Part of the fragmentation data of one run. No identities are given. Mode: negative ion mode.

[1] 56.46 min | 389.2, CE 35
x=158.8 y=10
x=234.4 y=10
x=261.1 y=11
x=277.8 y=19
x=289.2 y=9
x=293.1 y=36
x=309.6 y=13
x=315.2 y=11
x=317.4 y=16
x=327.1 y=23
x=329.3 y=40
x=332.8 y=14
x=337.3 y=14
x=343.2 y=53
x=345.2 y=24
x=346.2 y=14
x=353.4 y=24
x=354.2 y=11
x=360.8 y=12
x=369.0 y=14
x=370.7 y=35
x=371.3 y=100

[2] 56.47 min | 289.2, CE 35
x=199.2 y=2
x=245.2 y=6
x=260.9 y=3
x=261.8 y=3
x=271.3 y=100
x=273.3 y=5

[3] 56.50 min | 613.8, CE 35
x=314.2 y=7
x=328.0 y=5
x=365.3 y=10
x=443.2 y=12
x=462.4 y=37
x=497.2 y=35
x=509.8 y=22
x=526.5 y=7
x=539.5 y=11
x=541.6 y=4
x=545.5 y=27
x=552.9 y=29
x=566.9 y=35
x=568.5 y=25
x=569.8 y=5
x=571.2 y=12
x=576.9 y=6
x=587.4 y=16
x=590.1 y=11
x=594.9 y=17
x=595.9 y=100
x=596.5 y=16

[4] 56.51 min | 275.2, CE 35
x=229.3 y=2
x=230.9 y=4
x=257.3 y=100
x=259.2 y=2

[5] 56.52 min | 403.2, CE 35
x=211.3 y=10
x=261.4 y=22
x=303.1 y=9
x=306.9 y=27
x=311.2 y=6
x=332.9 y=4
x=339.1 y=5
x=339.7 y=11
x=343.5 y=12
x=345.2 y=17
x=354.9 y=8
x=357.1 y=69
x=358.9 y=15
x=365.2 y=49
x=366.2 y=18
x=367.3 y=12
x=371.1 y=6
x=374.7 y=14
x=382.9 y=5
x=385.3 y=100
x=386.1 y=4
x=394.4 y=15

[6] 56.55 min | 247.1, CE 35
x=229.1 y=100
x=231.0 y=3

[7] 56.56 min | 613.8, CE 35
x=283.0 y=48
x=355.3 y=20
x=407.3 y=16
x=511.8 y=8
x=512.8 y=18
x=517.4 y=45
x=528.6 y=42
x=540.1 y=36
x=567.1 y=91
x=569.5 y=54
x=570.1 y=98
x=582.7 y=19
x=595.3 y=100
x=596.0 y=50
x=596.7 y=10
x=605.3 y=40
x=613.8 y=44

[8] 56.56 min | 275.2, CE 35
x=231.0 y=3
x=257.2 y=100
x=259.2 y=3

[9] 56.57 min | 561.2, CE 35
x=229.2 y=13
x=399.1 y=21
x=407.2 y=17
x=439.8 y=17
x=446.8 y=41
x=473.6 y=14
x=477.1 y=18
x=478.3 y=13
x=486.7 y=19
x=487.8 y=31
x=489.2 y=13
x=504.8 y=14
x=515.1 y=54
x=515.9 y=13
x=523.5 y=30
x=525.0 y=47
x=526.5 y=59
x=542.6 y=100
x=543.5 y=50
x=546.7 y=14
x=559.3 y=13
x=561.3 y=22

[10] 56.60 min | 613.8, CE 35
x=251.0 y=19
x=333.4 y=39
x=387.2 y=18
x=505.3 y=54
x=517.5 y=22
x=528.9 y=37
x=530.2 y=21
x=537.2 y=26
x=544.9 y=38
x=551.0 y=29
x=554.4 y=30
x=557.6 y=14
x=566.5 y=31
x=568.0 y=43
x=569.9 y=73
x=570.6 y=22
x=578.0 y=48
x=585.0 y=18
x=588.9 y=18
x=593.8 y=31
x=595.7 y=100
x=596.8 y=30

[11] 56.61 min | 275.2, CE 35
x=257.3 y=100
x=259.4 y=2

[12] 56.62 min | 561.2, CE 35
x=311.4 y=8
x=329.5 y=10
x=331.2 y=23
x=360.7 y=10
x=374.9 y=8
x=391.0 y=23
x=432.7 y=21
x=447.0 y=13
x=472.0 y=27
x=480.3 y=8
x=493.5 y=12
x=502.1 y=11
x=512.1 y=17
x=514.9 y=100
x=515.8 y=13
x=522.2 y=14
x=523.6 y=10
x=525.0 y=16
x=538.1 y=59
x=542.2 y=12
x=543.2 y=50
x=543.8 y=19

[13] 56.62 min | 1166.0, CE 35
x=944.5 y=8
x=1006.1 y=100
x=1062.6 y=13
x=1076.2 y=9
x=1127.6 y=13
x=1147.9 y=21

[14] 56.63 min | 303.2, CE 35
x=115.0 y=2
x=147.0 y=3
x=257.0 y=3
x=259.0 y=5
x=267.2 y=14
x=269.3 y=6
x=285.3 y=100

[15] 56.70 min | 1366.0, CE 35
x=1312.7 y=100

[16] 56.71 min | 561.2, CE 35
x=248.9 y=50
x=357.0 y=16
x=402.9 y=20
x=444.7 y=19
x=456.1 y=43
x=463.4 y=34
x=465.0 y=40
x=469.5 y=38
x=471.4 y=40
x=473.4 y=45
x=488.0 y=27
x=489.2 y=16
x=493.1 y=19
x=514.9 y=100
x=515.5 y=31
x=517.1 y=34
x=526.4 y=29
x=529.0 y=17
x=537.2 y=71
x=538.0 y=20
x=543.6 y=63
x=546.2 y=21

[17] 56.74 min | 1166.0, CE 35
x=624.0 y=9
x=906.0 y=38
x=1005.9 y=100
x=1092.5 y=12
x=1097.9 y=8
x=1142.6 y=19

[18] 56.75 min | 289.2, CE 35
x=243.0 y=2
x=244.9 y=5
x=253.3 y=3
x=271.2 y=100
x=271.9 y=3
x=273.2 y=3

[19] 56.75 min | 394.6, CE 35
x=162.9 y=25
x=236.5 y=10
x=246.7 y=19
x=253.2 y=10
x=265.3 y=12
x=293.2 y=27
x=314.2 y=27
x=327.1 y=22
x=328.5 y=15
x=335.3 y=16
x=347.2 y=9
x=349.1 y=100
x=350.1 y=48
x=351.0 y=33
x=352.0 y=15
x=356.1 y=58
x=357.3 y=21
x=358.2 y=84
x=359.1 y=25
x=363.5 y=46
x=376.0 y=83
x=377.1 y=90

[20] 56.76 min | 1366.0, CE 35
x=958.9 y=100

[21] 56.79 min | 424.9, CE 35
x=139.1 y=11
x=143.1 y=5
x=180.3 y=6
x=184.6 y=5
x=223.9 y=9
x=297.0 y=11
x=311.2 y=9
x=329.0 y=4
x=336.3 y=5
x=341.0 y=6
x=363.1 y=25
x=371.5 y=5
x=376.6 y=24
x=379.3 y=26
x=381.1 y=14
x=387.1 y=8
x=388.3 y=9
x=397.0 y=15
x=405.4 y=6
x=407.1 y=100
x=415.3 y=5
x=416.4 y=7

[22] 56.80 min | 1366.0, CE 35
x=1205.8 y=88
x=1275.6 y=100

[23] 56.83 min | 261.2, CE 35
x=199.2 y=2
x=217.1 y=6
x=243.1 y=100
x=244.0 y=3
x=245.1 y=4

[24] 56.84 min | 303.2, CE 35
x=241.2 y=3
x=259.2 y=3
x=267.2 y=9
x=285.2 y=100

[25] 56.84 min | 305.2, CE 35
x=152.9 y=2
x=174.8 y=16
x=179.0 y=3
x=196.9 y=3
x=208.9 y=4
x=226.9 y=2
x=243.3 y=12
x=259.2 y=2
x=261.1 y=10
x=269.2 y=22
x=270.0 y=3
x=271.3 y=4
x=287.2 y=100

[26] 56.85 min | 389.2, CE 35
x=198.8 y=7
x=215.1 y=7
x=252.9 y=13
x=289.5 y=11
x=290.4 y=9
x=293.1 y=9
x=317.5 y=6
x=325.6 y=13
x=330.9 y=10
x=337.3 y=7
x=343.1 y=35
x=345.2 y=49
x=346.3 y=23
x=347.0 y=14
x=353.3 y=13
x=355.2 y=6
x=371.1 y=100
x=371.9 y=9
x=372.5 y=13
x=373.4 y=6
x=374.4 y=6
x=380.6 y=8

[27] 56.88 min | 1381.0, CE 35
x=644.7 y=100

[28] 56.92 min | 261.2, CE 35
x=215.0 y=3
x=217.2 y=4
x=225.1 y=3
x=243.1 y=100

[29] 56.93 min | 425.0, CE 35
x=184.3 y=23
x=235.1 y=8
x=253.1 y=32
x=301.1 y=21
x=329.2 y=6
x=335.5 y=6
x=341.4 y=10
x=344.0 y=13
x=364.5 y=22
x=378.2 y=9
x=379.1 y=100
x=380.5 y=7
x=381.5 y=35
x=386.1 y=45
x=387.4 y=13
x=388.4 y=14
x=389.1 y=9
x=394.9 y=9
x=406.1 y=73
x=406.9 y=46
x=407.5 y=16
x=419.1 y=8

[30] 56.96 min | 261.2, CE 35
x=215.0 y=4
x=243.1 y=100

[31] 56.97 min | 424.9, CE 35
x=172.7 y=16
x=193.2 y=32
x=270.6 y=36
x=325.3 y=37
x=333.1 y=30
x=335.3 y=42
x=337.3 y=21
x=352.1 y=38
x=357.0 y=42
x=358.1 y=63
x=363.2 y=36
x=370.1 y=16
x=378.6 y=59
x=379.2 y=21
x=380.4 y=35
x=388.2 y=100
x=393.3 y=20
x=406.3 y=37
x=407.4 y=93

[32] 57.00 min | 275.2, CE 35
x=230.9 y=5
x=257.3 y=100
x=259.3 y=2

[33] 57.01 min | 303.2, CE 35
x=241.3 y=3
x=257.2 y=2
x=259.1 y=6
x=267.2 y=9
x=269.4 y=5
x=285.2 y=100

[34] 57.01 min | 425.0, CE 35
x=198.0 y=6
x=257.1 y=6
x=277.5 y=7
x=279.3 y=8
x=286.8 y=8
x=336.2 y=6
x=338.1 y=27
x=338.7 y=12
x=340.8 y=14
x=342.7 y=29
x=352.9 y=22
x=360.6 y=20
x=378.9 y=54
x=380.9 y=14
x=381.6 y=10
x=388.2 y=9
x=390.8 y=14
x=401.1 y=17
x=406.8 y=100
x=407.8 y=33
x=415.6 y=9
x=416.6 y=11

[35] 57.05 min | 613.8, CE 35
x=312.6 y=50
x=348.4 y=26
x=351.4 y=20
x=356.3 y=34
x=385.5 y=32
x=416.1 y=36
x=508.6 y=34
x=542.4 y=36
x=544.9 y=43
x=552.5 y=61
x=567.3 y=70
x=568.2 y=65
x=568.9 y=35
x=569.7 y=34
x=573.4 y=36
x=575.9 y=17
x=577.5 y=16
x=595.2 y=100
x=595.9 y=37
x=596.8 y=38
x=599.9 y=22
x=604.5 y=32

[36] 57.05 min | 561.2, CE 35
x=234.4 y=8
x=302.9 y=11
x=336.9 y=4
x=351.0 y=5
x=378.2 y=4
x=382.0 y=4
x=404.3 y=3
x=447.3 y=36
x=460.7 y=12
x=465.1 y=4
x=472.3 y=24
x=492.9 y=14
x=515.0 y=50
x=516.2 y=25
x=517.5 y=31
x=520.3 y=8
x=525.0 y=5
x=529.1 y=19
x=533.8 y=10
x=542.7 y=100
x=544.2 y=15
x=551.5 y=22

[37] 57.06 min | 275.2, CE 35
x=231.2 y=3
x=257.2 y=100

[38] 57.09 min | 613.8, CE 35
x=284.1 y=13
x=295.9 y=10
x=307.1 y=14
x=333.3 y=17
x=369.2 y=36
x=373.4 y=33
x=401.1 y=22
x=403.1 y=18
x=405.1 y=13
x=471.0 y=14
x=511.8 y=10
x=517.4 y=19
x=531.1 y=11
x=532.2 y=9
x=541.4 y=17
x=551.9 y=11
x=566.9 y=58
x=572.5 y=9
x=575.9 y=16
x=595.2 y=70
x=595.9 y=100
x=604.8 y=36

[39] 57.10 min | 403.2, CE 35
x=159.0 y=7
x=219.2 y=5
x=227.2 y=10
x=257.4 y=5
x=305.2 y=7
x=307.1 y=6
x=307.9 y=19
x=309.3 y=19
x=311.4 y=9
x=313.1 y=17
x=317.0 y=11
x=343.4 y=8
x=345.1 y=26
x=353.4 y=5
x=355.3 y=6
x=357.2 y=100
x=357.9 y=9
x=359.0 y=22
x=367.2 y=26
x=375.5 y=7
x=385.2 y=48
x=386.1 y=18

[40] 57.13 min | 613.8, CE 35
x=345.3 y=8
x=353.0 y=10
x=498.3 y=16
x=516.9 y=16
x=517.9 y=26
x=539.5 y=9
x=549.3 y=19
x=550.9 y=11
x=566.9 y=10
x=568.2 y=14
x=570.3 y=5
x=571.2 y=7
x=577.1 y=12
x=578.0 y=40
x=590.5 y=8
x=595.5 y=100
x=596.1 y=24
x=597.2 y=4
x=600.0 y=5
x=604.3 y=16
x=605.4 y=39

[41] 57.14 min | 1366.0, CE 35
x=731.2 y=100

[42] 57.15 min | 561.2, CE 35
x=317.2 y=9
x=331.1 y=11
x=354.9 y=7
x=435.4 y=20
x=446.8 y=14
x=451.0 y=8
x=477.8 y=7
x=492.9 y=34
x=494.0 y=10
x=500.1 y=16
x=515.2 y=82
x=517.3 y=62
x=519.1 y=8
x=519.9 y=6
x=525.5 y=27
x=532.0 y=19
x=538.2 y=18
x=542.4 y=69
x=543.4 y=100
x=544.2 y=13
x=546.2 y=14
x=555.7 y=14

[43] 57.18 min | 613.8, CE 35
x=275.1 y=28
x=383.3 y=14
x=421.1 y=12
x=440.2 y=14
x=467.2 y=9
x=517.1 y=13
x=518.2 y=39
x=540.0 y=26
x=546.2 y=9
x=548.5 y=30
x=551.3 y=16
x=551.9 y=12
x=566.7 y=39
x=567.8 y=50
x=568.5 y=8
x=569.9 y=24
x=579.0 y=9
x=581.2 y=7
x=595.3 y=100
x=596.1 y=18
x=604.3 y=35
x=605.1 y=22

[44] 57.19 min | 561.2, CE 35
x=171.1 y=3
x=250.2 y=3
x=275.0 y=4
x=297.4 y=13
x=334.8 y=7
x=386.7 y=6
x=391.2 y=4
x=424.0 y=13
x=437.4 y=3
x=445.9 y=17
x=447.3 y=7
x=493.2 y=10
x=501.9 y=13
x=511.3 y=6
x=514.9 y=38
x=516.2 y=16
x=517.3 y=11
x=538.2 y=7
x=543.1 y=100
x=545.4 y=9
x=552.1 y=6
x=560.9 y=19

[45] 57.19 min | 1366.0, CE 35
x=1106.2 y=100

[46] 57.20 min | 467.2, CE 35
x=169.1 y=14
x=185.9 y=9
x=216.9 y=14
x=219.2 y=8
x=239.2 y=34
x=295.1 y=34
x=296.9 y=15
x=331.1 y=9
x=371.5 y=30
x=372.1 y=5
x=377.2 y=7
x=383.7 y=11
x=389.0 y=13
x=420.7 y=27
x=422.7 y=38
x=423.6 y=32
x=432.2 y=8
x=446.9 y=38
x=449.4 y=100
x=451.2 y=22

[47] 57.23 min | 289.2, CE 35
x=195.3 y=2
x=243.2 y=3
x=245.1 y=3
x=271.2 y=100
x=273.2 y=3

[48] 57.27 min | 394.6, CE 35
x=183.1 y=9
x=235.9 y=6
x=280.1 y=11
x=284.2 y=9
x=296.4 y=26
x=297.4 y=22
x=307.2 y=6
x=315.4 y=11
x=321.3 y=8
x=326.2 y=76
x=327.1 y=20
x=331.0 y=7
x=348.4 y=26
x=349.4 y=34
x=350.1 y=11
x=351.2 y=75
x=352.9 y=6
x=358.1 y=60
x=363.5 y=27
x=376.1 y=89
x=377.2 y=100

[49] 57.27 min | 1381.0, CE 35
x=1363.0 y=100

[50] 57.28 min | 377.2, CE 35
x=162.8 y=12
x=187.2 y=3
x=237.3 y=2
x=241.2 y=4
x=279.1 y=4
x=281.1 y=7
x=302.8 y=2
x=303.4 y=4
x=309.2 y=21
x=313.3 y=11
x=325.5 y=5
x=331.3 y=27
x=333.0 y=39
x=333.9 y=8
x=339.2 y=8
x=341.1 y=15
x=343.2 y=3
x=347.0 y=4
x=357.0 y=6
x=359.0 y=100
x=359.7 y=27

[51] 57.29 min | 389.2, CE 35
x=219.2 y=8
x=244.4 y=5
x=261.4 y=6
x=267.2 y=6
x=275.4 y=7
x=286.9 y=9
x=291.3 y=7
x=293.2 y=33
x=294.0 y=5
x=318.1 y=5
x=321.0 y=16
x=329.5 y=7
x=331.1 y=8
x=343.3 y=38
x=345.0 y=18
x=346.0 y=22
x=353.3 y=27
x=355.3 y=6
x=359.4 y=11
x=371.2 y=100
x=372.2 y=8
x=373.8 y=5

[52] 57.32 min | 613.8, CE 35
x=305.0 y=21
x=313.3 y=25
x=345.1 y=12
x=367.9 y=39
x=371.6 y=18
x=424.2 y=17
x=457.4 y=16
x=461.1 y=42
x=478.1 y=28
x=505.0 y=33
x=512.3 y=17
x=516.6 y=26
x=517.3 y=31
x=528.0 y=28
x=545.2 y=19
x=566.9 y=30
x=568.0 y=56
x=569.2 y=100
x=578.0 y=15
x=595.4 y=82
x=596.3 y=16
x=604.6 y=40

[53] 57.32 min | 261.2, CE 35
x=243.1 y=100
x=243.8 y=4
x=245.3 y=3

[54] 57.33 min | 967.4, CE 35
x=775.7 y=34
x=793.3 y=26
x=807.2 y=100
x=809.0 y=31
x=868.9 y=73
x=913.5 y=23
x=922.8 y=30
x=946.7 y=39
x=950.0 y=67
x=951.9 y=22
x=965.6 y=45

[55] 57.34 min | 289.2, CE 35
x=245.1 y=4
x=261.9 y=3
x=271.2 y=100
x=273.4 y=3

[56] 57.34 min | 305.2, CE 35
x=174.9 y=4
x=187.5 y=2
x=225.4 y=3
x=227.3 y=3
x=235.4 y=2
x=237.2 y=6
x=259.2 y=8
x=261.1 y=9
x=262.1 y=9
x=269.2 y=3
x=271.4 y=6
x=287.2 y=100

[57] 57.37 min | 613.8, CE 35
x=205.1 y=28
x=306.1 y=18
x=454.9 y=26
x=464.6 y=28
x=495.1 y=16
x=512.1 y=8
x=515.6 y=8
x=517.7 y=32
x=529.8 y=7
x=531.3 y=60
x=540.0 y=26
x=544.8 y=12
x=549.6 y=6
x=552.4 y=6
x=553.5 y=9
x=566.3 y=11
x=567.2 y=63
x=568.0 y=16
x=569.0 y=38
x=578.7 y=9
x=595.6 y=100
x=596.3 y=14

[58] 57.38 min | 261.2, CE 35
x=215.0 y=6
x=217.1 y=5
x=243.1 y=100
x=245.2 y=3

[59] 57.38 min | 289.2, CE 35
x=242.9 y=2
x=245.2 y=4
x=253.3 y=4
x=271.2 y=100

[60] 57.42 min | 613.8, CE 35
x=277.4 y=8
x=353.3 y=8
x=356.2 y=5
x=361.2 y=5
x=375.5 y=20
x=386.5 y=11
x=410.1 y=9
x=423.5 y=21
x=431.0 y=7
x=476.0 y=8
x=503.1 y=12
x=509.3 y=16
x=513.0 y=18
x=517.2 y=22
x=522.3 y=14
x=532.8 y=31
x=567.4 y=19
x=568.2 y=30
x=590.0 y=34
x=593.1 y=23
x=595.4 y=100
x=596.5 y=72

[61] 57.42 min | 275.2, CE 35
x=231.1 y=3
x=239.2 y=3
x=257.2 y=100
x=259.3 y=4

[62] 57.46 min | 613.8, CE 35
x=215.2 y=27
x=308.4 y=7
x=416.4 y=10
x=426.4 y=45
x=445.3 y=16
x=504.6 y=65
x=510.3 y=32
x=518.7 y=42
x=519.4 y=36
x=527.9 y=65
x=535.1 y=12
x=539.8 y=12
x=552.0 y=37
x=567.5 y=100
x=570.1 y=8
x=576.1 y=46
x=577.1 y=12
x=578.6 y=56
x=590.4 y=33

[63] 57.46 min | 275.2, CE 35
x=257.2 y=100

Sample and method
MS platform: LTQ-FT (Thermo Fisher Scientific)
Sample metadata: a blank or control run
Data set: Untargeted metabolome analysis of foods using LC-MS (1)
